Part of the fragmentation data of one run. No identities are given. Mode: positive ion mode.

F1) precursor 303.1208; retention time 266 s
major [50-100%]: 303.1217
moderate [10-50%]: 88.0398 / 93.0715 / 142.1587
minor [0-10%]: 76.9273 / 90.9059 / 97.0296 / 99.0800 / 101.0381 / 105.0709 / 106.0384 / 109.1088 / 116.0599 / 121.0992 / 125.0923 / 127.0715 / 132.0594 / 135.1166 / 139.0639 / 148.0679 / 151.0035 / 167.0373 / 169.0841 / 185.0455 / 189.0836 / 191.0450 / 197.0145 / 205.1405 / 206.0906 / 217.1485 / 231.2158 / 245.0707 / 247.0857 / 283.0883 / 292.1449 / 301.1461

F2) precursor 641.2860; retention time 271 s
major [50-100%]: 641.2874
moderate [10-50%]: 209.0486 / 227.0596 / 227.1272 / 245.0709 / 263.0804 / 453.1790
minor [0-10%]: 97.1020 / 107.0498 / 125.0739 / 125.0978 / 153.0203 / 165.0211 / 171.0336 / 179.0384 / 183.0298 / 189.0394 / 189.1138 / 191.0344 / 197.0115 / 197.0512 / 205.0518 / 225.0421 / 228.0629 / 228.1318 / 246.0731 / 264.0854 / 283.0880 / 285.1060 / 301.0958 / 303.1191 / 318.2992 / 454.1862 / 471.1844 / 472.2084 / 638.3858

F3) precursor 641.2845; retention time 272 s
major [50-100%]: 245.0678 / 641.2867
moderate [10-50%]: 191.0387 / 209.0464 / 227.0596 / 227.1277 / 263.0790 / 283.0861 / 301.0944 / 302.0982 / 453.1779
minor [0-10%]: 85.0640 / 97.0967 / 128.0670 / 149.0572 / 153.0246 / 153.1299 / 169.0541 / 171.0315 / 185.0486 / 195.0533 / 201.0795 / 209.1169 / 239.0976 / 285.1070 / 303.1143 / 319.1070 / 323.2164 / 333.2015 / 435.1763 / 453.2537 / 637.3716 / 638.3876 / 639.2267 / 639.3309 / 639.3957

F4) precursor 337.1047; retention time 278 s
major [50-100%]: 335.2209 / 337.1072
minor [0-10%]: 221.1119 / 277.2182 / 317.1696 / 319.2226 / 335.0775

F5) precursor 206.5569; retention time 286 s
major [50-100%]: 105.0335
moderate [10-50%]: 77.0377 / 160.9908 / 179.0024 / 197.0131
minor [0-10%]: 81.0329 / 84.9598 / 85.0670 / 95.0472 / 106.0372 / 108.0763 / 109.0977 / 117.0015 / 119.0825 / 127.1133 / 139.0762 / 141.0993 / 143.0895 / 145.9640 / 147.9813 / 150.1291 / 152.9537 / 161.9741 / 161.9929 / 164.0989 / 165.9957 / 180.0049 / 182.9758 / 194.9751 / 195.0485 / 196.0464 / 202.0098

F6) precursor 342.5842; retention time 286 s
major [50-100%]: 105.0334 / 149.0594
moderate [10-50%]: 283.0280
minor [0-10%]: 77.0390 / 81.0336 / 95.0486 / 106.0364 / 132.9729 / 150.0638 / 163.0728 / 177.0005 / 194.9746 / 212.9840 / 238.9991 / 265.0157 / 267.0126 / 269.0159 / 281.0277 / 284.0292 / 285.0292

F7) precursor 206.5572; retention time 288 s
major [50-100%]: 105.0329
moderate [10-50%]: 77.0393 / 106.0362 / 179.0023 / 197.0134
minor [0-10%]: 81.0327 / 83.9957 / 90.9477 / 93.0004 / 94.0666 / 103.1342 / 113.0366 / 117.0020 / 126.9843 / 132.9698 / 133.0175 / 135.0098 / 147.1195 / 150.9751 / 160.9909 / 161.9939 / 164.1189 / 165.9863 / 178.9711 / 180.0045 / 180.9818 / 194.9805 / 195.0505 / 196.1233 / 204.1181

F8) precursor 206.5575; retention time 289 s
major [50-100%]: 105.0326
moderate [10-50%]: 196.1232 / 197.0096
minor [0-10%]: 77.0391 / 94.0656 / 95.0485 / 97.1039 / 105.0022 / 105.0703 / 106.0362 / 114.9745 / 123.0783 / 123.9493 / 127.0578 / 132.0515 / 143.0029 / 150.9783 / 151.0690 / 155.1063 / 156.0712 / 160.9920 / 161.0776 / 161.1333 / 162.0073 / 179.0015 / 188.0756 / 191.1460 / 195.0463 / 197.1270 / 204.0059

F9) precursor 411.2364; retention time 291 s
major [50-100%]: 411.2379
moderate [10-50%]: 105.0336
minor [0-10%]: 86.0623 / 91.0540 / 93.0760 / 95.0867 / 97.0636 / 100.0742 / 105.0702 / 107.0823 / 111.0804 / 123.0784 / 126.9865 / 135.0763 / 143.0855 / 145.1016 / 155.1048 / 163.1106 / 166.9758 / 167.0363 / 177.1103 / 191.0887 / 199.1542 / 223.1325 / 224.1027 / 253.1909 / 259.1420 / 260.9985 / 291.1754 / 300.9617 / 320.0677 / 329.1486 / 335.2248 / 337.1948 / 385.2226 / 409.1112

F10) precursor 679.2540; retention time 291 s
major [50-100%]: 337.1037 / 365.1362
moderate [10-50%]: 263.2335 / 366.1407
minor [0-10%]: 91.0392 / 97.0997 / 109.1013 / 125.0968 / 133.0922 / 145.0499 / 147.0791 / 149.0617 / 149.1384 / 151.1101 / 165.1376 / 165.1623 / 184.0805 / 185.0501 / 227.0586 / 245.2237 / 246.2322 / 275.2357 / 337.2750 / 338.0971 / 365.2296 / 365.2642 / 367.2491 / 367.3216 / 368.2322 / 387.2077 / 436.2113 / 457.3001 / 465.1236 / 619.2254 / 620.2319 / 677.3907

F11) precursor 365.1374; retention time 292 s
major [50-100%]: 365.1385
moderate [10-50%]: 341.1383
minor [0-10%]: 81.0676 / 97.0621 / 99.0452 / 113.0626 / 119.0512 / 132.9536 / 133.1093 / 139.0023 / 143.0195 / 149.0576 / 151.1108 / 157.0930 / 163.1119 / 165.1254 / 171.0272 / 179.0361 / 186.0754 / 192.1430 / 205.1215 / 206.0799 / 212.1516 / 215.0320 / 233.0423 / 256.1451 / 299.6925 / 311.1644 / 333.1977 / 335.1558 / 347.3098 / 348.2641 / 352.7331 / 355.6743 / 359.1429 / 363.2263

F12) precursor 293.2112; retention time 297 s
major [50-100%]: 293.2141
moderate [10-50%]: 81.0347 / 81.0713 / 92.0563 / 95.0476 / 95.0854 / 96.0533 / 97.0987 / 98.9737 / 99.0739 / 100.0868 / 127.1135 / 131.0896 / 135.0806 / 139.1131 / 142.0782 / 143.0009 / 144.0897 / 150.0979 / 151.1127 / 159.1207 / 165.0909 / 165.1362 / 171.0600 / 177.1292 / 179.1398 / 189.1118 / 213.0216 / 223.1320 / 237.1572 / 242.1216 / 247.1848 / 257.2261 / 275.1407 / 275.1972 / 291.2015

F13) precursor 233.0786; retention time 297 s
major [50-100%]: 233.0804
moderate [10-50%]: 77.0366 / 123.0432 / 151.1083 / 219.0759
minor [0-10%]: 105.0320 / 105.0680 / 115.9989 / 160.9909 / 191.0385 / 203.0194

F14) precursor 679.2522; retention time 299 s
major [50-100%]: 365.1364
moderate [10-50%]: 337.1059 / 366.1411 / 677.3673
minor [0-10%]: 95.0866 / 125.0924 / 143.0836 / 147.1195 / 159.0975 / 163.0631 / 184.0714 / 197.0840 / 250.1882 / 274.1470 / 282.1668 / 293.2207 / 337.2497 / 337.2801 / 339.2770 / 341.1436 / 345.1882 / 345.6749 / 365.1910 / 365.2259 / 365.2648 / 367.2908 / 455.2740 / 507.2891 / 526.2443 / 528.1410 / 535.2667 / 660.3813 / 676.3300 / 676.4447 / 677.2699 / 677.4479

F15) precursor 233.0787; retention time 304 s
major [50-100%]: 101.0238
moderate [10-50%]: 91.0514 / 102.0260 / 103.0217 / 105.0290 / 119.0306 / 142.9667 / 143.0807 / 149.1140 / 154.8527 / 155.1077 / 156.1913 / 158.0834 / 160.9917 / 164.9948 / 176.0967 / 176.9431 / 193.0432 / 207.0348 / 207.0498 / 216.1359

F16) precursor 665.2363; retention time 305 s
major [50-100%]: 337.1067 / 351.1219
moderate [10-50%]: 338.1068 / 352.1235
minor [0-10%]: 80.0545 / 89.0586 / 89.1205 / 131.0680 / 133.0888 / 136.0700 / 141.0907 / 160.0869 / 171.1026 / 184.0704 / 197.1330 / 210.0992 / 228.0559 / 229.0715 / 238.1335 / 245.0710 / 265.1654 / 337.1797 / 339.1033 / 347.1827 / 351.1923 / 353.1205 / 371.2093 / 390.1620 / 450.2265 / 451.2808 / 482.2693 / 498.7854 / 503.3277 / 625.3182 / 661.3562 / 662.4496

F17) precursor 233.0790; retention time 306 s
major [50-100%]: 233.0798
moderate [10-50%]: 79.0118 / 105.0315 / 120.0846 / 122.0570 / 131.9284 / 133.0966 / 150.9016 / 156.0968 / 170.9949 / 173.0068 / 193.0019 / 209.0894 / 211.0136 / 227.0620
minor [0-10%]: 109.9280 / 161.0095 / 201.1088 / 228.1008

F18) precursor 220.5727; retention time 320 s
major [50-100%]: 105.0339
moderate [10-50%]: 95.0478 / 160.9914 / 179.0015 / 197.0107 / 215.0243
minor [0-10%]: 77.0397 / 82.0358 / 96.0512 / 105.9902 / 116.9982 / 148.1083 / 168.9958 / 182.9709 / 183.1009 / 184.0033 / 187.1189 / 189.0698 / 198.0158 / 204.9678 / 205.1208 / 207.7969 / 210.9764 / 216.0287

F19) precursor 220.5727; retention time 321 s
major [50-100%]: 105.0324
moderate [10-50%]: 77.0363 / 81.0303 / 99.0789 / 106.0382 / 107.0828 / 134.9835 / 165.0919 / 168.0805 / 179.0029 / 180.0911 / 183.1476 / 190.9979 / 197.0083 / 212.9909 / 214.9934 / 215.0236 / 217.0674
minor [0-10%]: 124.9797 / 173.0834 / 175.1153 / 176.0652 / 177.0558 / 207.0358 / 209.0272 / 215.1122

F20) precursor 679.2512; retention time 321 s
major [50-100%]: 337.1053 / 365.1367
moderate [10-50%]: 338.1069 / 366.1397
minor [0-10%]: 105.0700 / 133.0863 / 188.1023 / 189.1145 / 319.1982 / 338.0755 / 339.1165 / 676.9051

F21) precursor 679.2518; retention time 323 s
major [50-100%]: 337.1055 / 365.1359
moderate [10-50%]: 177.1150 / 184.0772 / 338.1103 / 366.1374 / 676.4037 / 676.8990 / 677.3867
minor [0-10%]: 80.0534 / 89.0611 / 102.0661 / 122.0779 / 133.0832 / 136.9299 / 143.1071 / 147.1108 / 163.0755 / 183.1180 / 199.1276 / 209.1098 / 249.2663 / 266.1811 / 277.1813 / 287.1826 / 303.1619 / 315.1851 / 335.2312 / 337.2097 / 339.1143 / 401.2675 / 437.2616 / 438.2264 / 545.3362 / 654.0070 / 677.3405

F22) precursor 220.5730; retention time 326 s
major [50-100%]: 105.0337
moderate [10-50%]: 215.0250
minor [0-10%]: 77.0375 / 79.0512 / 92.9495 / 93.0690 / 105.0973 / 106.0348 / 108.9733 / 118.9969 / 138.9931 / 160.9932 / 161.9970 / 163.9838 / 165.0873 / 165.9917 / 179.0023 / 184.0088 / 187.0452 / 191.0525 / 197.0148 / 198.0954 / 199.0178 / 200.9899 / 209.0661 / 216.9872 / 217.0701

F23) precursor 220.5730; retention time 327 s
major [50-100%]: 105.0328
moderate [10-50%]: 77.0380 / 106.0382 / 160.9915 / 163.0772 / 179.0006 / 197.0115 / 198.0192 / 215.0219
minor [0-10%]: 79.0573 / 81.0332 / 102.9698 / 120.0069 / 124.9857 / 131.9775 / 134.0603 / 135.9842 / 143.0447 / 146.9730 / 150.9830 / 154.9879 / 155.9836 / 158.9977 / 164.0689 / 168.9935 / 174.9267 / 176.0820 / 181.9929 / 194.9710 / 209.0247 / 209.0645 / 210.0295 / 212.9734

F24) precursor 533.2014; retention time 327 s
major [50-100%]: 105.0331 / 362.1275
moderate [10-50%]: 160.9908 / 163.0756 / 179.0015 / 197.0126 / 301.1084 / 363.1321 / 503.1398
minor [0-10%]: 77.0378 / 106.0369 / 164.0779 / 215.0232 / 381.1014 / 399.1104 / 504.1452 / 521.1525

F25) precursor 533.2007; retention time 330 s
major [50-100%]: 362.1284
moderate [10-50%]: 105.0333 / 160.9914 / 163.0756 / 179.0011 / 197.0121 / 301.1096 / 363.1306 / 503.1385
minor [0-10%]: 77.0382 / 106.0366 / 149.0591 / 164.0783 / 215.0227 / 381.1041 / 399.1134 / 504.1437 / 521.1492 / 522.1515

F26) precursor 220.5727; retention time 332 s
major [50-100%]: 105.0331
moderate [10-50%]: 77.0401 / 163.0731 / 197.0117 / 215.0219
minor [0-10%]: 77.0230 / 81.0293 / 85.0430 / 95.0521 / 97.0986 / 105.0124 / 106.0345 / 112.9855 / 117.0010 / 132.9711 / 147.9872 / 164.9863 / 173.0495 / 175.1073 / 179.0009 / 182.9687 / 186.0087 / 187.0321 / 194.0281 / 196.9824 / 200.9819 / 203.1812 / 209.0654 / 211.9816 / 216.0258 / 218.0111 / 218.0676

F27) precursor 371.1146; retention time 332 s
major [50-100%]: 105.0329 / 163.0763
moderate [10-50%]: 106.0363 / 164.0785
minor [0-10%]: 77.0377 / 91.0543 / 253.0189 / 293.0432 / 311.0558 / 313.0594 / 317.0133 / 341.0317

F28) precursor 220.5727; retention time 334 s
major [50-100%]: 105.0330
moderate [10-50%]: 197.0146 / 215.0231
minor [0-10%]: 77.0384 / 81.0348 / 106.0375 / 117.0019 / 128.9608 / 131.0478 / 141.0796 / 149.9888 / 150.9697 / 160.9959 / 163.0752 / 168.9853 / 179.0039 / 209.0659 / 211.0685 / 212.9806

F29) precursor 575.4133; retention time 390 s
major [50-100%]: 575.4130
moderate [10-50%]: 397.3469
minor [0-10%]: 79.0538 / 84.0869 / 97.0970 / 105.0716 / 120.0882 / 131.0837 / 134.0924 / 154.9778 / 157.0982 / 164.1453 / 196.0318 / 197.0991 / 261.0999 / 291.1355 / 303.1801 / 346.1948 / 355.2894 / 362.1950 / 393.1248 / 398.3526 / 415.0431 / 416.3631 / 418.2965 / 429.2463 / 447.2513 / 458.2830 / 469.2816 / 482.4917 / 497.1875 / 503.4742 / 530.2581 / 556.4617 / 573.3480 / 573.3994

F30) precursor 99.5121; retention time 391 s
major [50-100%]: 97.0089
moderate [10-50%]: 78.9984 / 89.0042 / 93.0023 / 97.9804 / 98.0067

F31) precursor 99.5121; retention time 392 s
major [50-100%]: 88.0060 / 97.0093
moderate [10-50%]: 93.0017 / 98.0064

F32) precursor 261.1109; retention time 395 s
major [50-100%]: 261.1130
moderate [10-50%]: 117.9766 / 248.1174
minor [0-10%]: 113.9722 / 152.9768 / 164.1453 / 195.0050 / 204.0745 / 212.0794 / 226.0567

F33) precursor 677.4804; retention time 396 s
major [50-100%]: 677.4818
moderate [10-50%]: 337.1027 / 365.1347
minor [0-10%]: 89.0572 / 95.0844 / 99.0423 / 114.9159 / 115.0561 / 133.1008 / 157.0844 / 167.1022 / 169.0279 / 184.0746 / 189.1278 / 206.1372 / 221.0399 / 221.1912 / 251.1220 / 266.2526 / 291.1252 / 293.1343 / 295.0842 / 337.0533 / 346.2426 / 360.2206 / 366.1360 / 437.3016 / 442.3391 / 443.3355 / 463.2829 / 491.3159 / 541.2090 / 545.3132 / 649.4061 / 657.4983 / 675.4144

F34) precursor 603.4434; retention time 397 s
major [50-100%]: 603.4421
minor [0-10%]: 91.0534 / 91.0710 / 98.1027 / 109.1034 / 135.1136 / 142.0744 / 145.1017 / 161.0823 / 165.0935 / 171.1194 / 173.0834 / 192.1140 / 199.1144 / 200.8961 / 215.1387 / 231.1442 / 251.0942 / 253.1997 / 273.2560 / 275.0991 / 279.1201 / 316.1492 / 318.0638 / 320.3166 / 355.1973 / 356.0313 / 361.1510 / 365.1494 / 391.1902 / 400.2693 / 420.2905 / 459.3527 / 464.8402 / 515.2457 / 601.4493

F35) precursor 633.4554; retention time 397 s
major [50-100%]: 633.4536
minor [0-10%]: 79.0552 / 85.0661 / 107.0522 / 130.9314 / 137.0932 / 151.0561 / 157.1088 / 175.0543 / 184.1245 / 195.1186 / 215.0267 / 217.1606 / 247.2100 / 269.1530 / 271.1562 / 282.1775 / 286.0184 / 298.1896 / 301.2215 / 311.2700 / 316.2108 / 317.2073 / 337.1077 / 359.1643 / 378.2465 / 407.3300 / 429.3772 / 437.3207 / 444.3297 / 475.3152 / 549.0452 / 597.4555 / 630.4031 / 630.4524 / 631.4067

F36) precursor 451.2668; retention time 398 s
major [50-100%]: 451.2654
minor [0-10%]: 85.1010 / 89.0589 / 95.0859 / 97.1013 / 105.0620 / 109.0653 / 117.0332 / 131.0846 / 133.0873 / 138.1360 / 158.1081 / 189.1616 / 199.1494 / 207.0227 / 213.1013 / 213.1643 / 220.0766 / 225.0737 / 233.0658 / 245.1393 / 247.0888 / 252.1471 / 265.0685 / 272.1618 / 289.2199 / 320.2790 / 323.2502 / 327.3059 / 386.1452 / 391.2780 / 393.1665 / 407.3004 / 435.3670 / 449.3044 / 449.4094

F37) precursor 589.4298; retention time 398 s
major [50-100%]: 589.4279
minor [0-10%]: 85.1011 / 91.0520 / 111.0821 / 118.0914 / 133.0813 / 155.0035 / 155.1073 / 161.0275 / 163.9895 / 170.9920 / 188.8781 / 217.0312 / 220.9897 / 252.0885 / 265.1020 / 277.1814 / 311.1942 / 335.2769 / 339.1156 / 343.0222 / 354.2158 / 356.2537 / 409.3472 / 410.3566 / 424.0094 / 429.3031 / 429.3803 / 449.2224 / 471.3601 / 475.1565 / 492.7810 / 523.1284 / 568.3259 / 571.4988 / 587.3712

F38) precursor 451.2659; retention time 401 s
major [50-100%]: 451.2708
moderate [10-50%]: 89.0596 / 325.2885
minor [0-10%]: 82.0736 / 85.1016 / 94.0773 / 95.0874 / 117.0625 / 120.9764 / 123.1227 / 128.0619 / 133.0837 / 133.0997 / 134.1033 / 145.0997 / 149.0585 / 154.9615 / 165.0536 / 171.0790 / 172.0763 / 189.1670 / 199.1392 / 202.1726 / 205.1906 / 213.1713 / 215.0191 / 239.1465 / 246.2298 / 293.2910 / 333.1990 / 336.4029 / 339.1414 / 395.2029 / 431.2626 / 448.3071 / 449.3123

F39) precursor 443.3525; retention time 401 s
major [50-100%]: 443.3474
moderate [10-50%]: 143.0875 / 169.1018 / 209.1338
minor [0-10%]: 123.1199 / 145.1016 / 151.0736 / 163.0845 / 163.1517 / 171.1258 / 173.9969 / 174.0986 / 185.1278 / 199.1431 / 209.0009 / 209.1574 / 211.0400 / 211.1478 / 225.1257 / 227.1092 / 227.1439 / 239.0854 / 241.1544 / 257.1967 / 267.0671 / 283.1457 / 283.2632 / 285.1850 / 288.1010 / 293.2845 / 303.1917 / 339.2521 / 379.3306 / 389.4370 / 425.3505 / 434.3105

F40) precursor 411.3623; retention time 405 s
major [50-100%]: 411.3661
moderate [10-50%]: 79.0570 / 81.0665 / 117.0683 / 120.0819 / 129.0630 / 131.9727 / 139.1502 / 148.0744 / 150.0546 / 154.0956 / 157.0990 / 165.0630 / 173.0802 / 173.1347 / 199.1450 / 200.1598 / 241.2775 / 259.1774 / 267.0510 / 318.0880 / 331.3104 / 343.0840 / 392.3611 / 393.3420 / 394.3668 / 409.2168
minor [0-10%]: 85.0985 / 95.0825 / 96.0854 / 119.0818 / 161.1335 / 179.1149 / 183.1179 / 313.1976 / 368.0570

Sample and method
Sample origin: Homo sapiens
Acquired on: maXis
Recent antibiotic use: <12 months
Extract: ethanol extraction
Material: stool
Study: CMI - UVA Fecal Metabolomics 10.11.2018
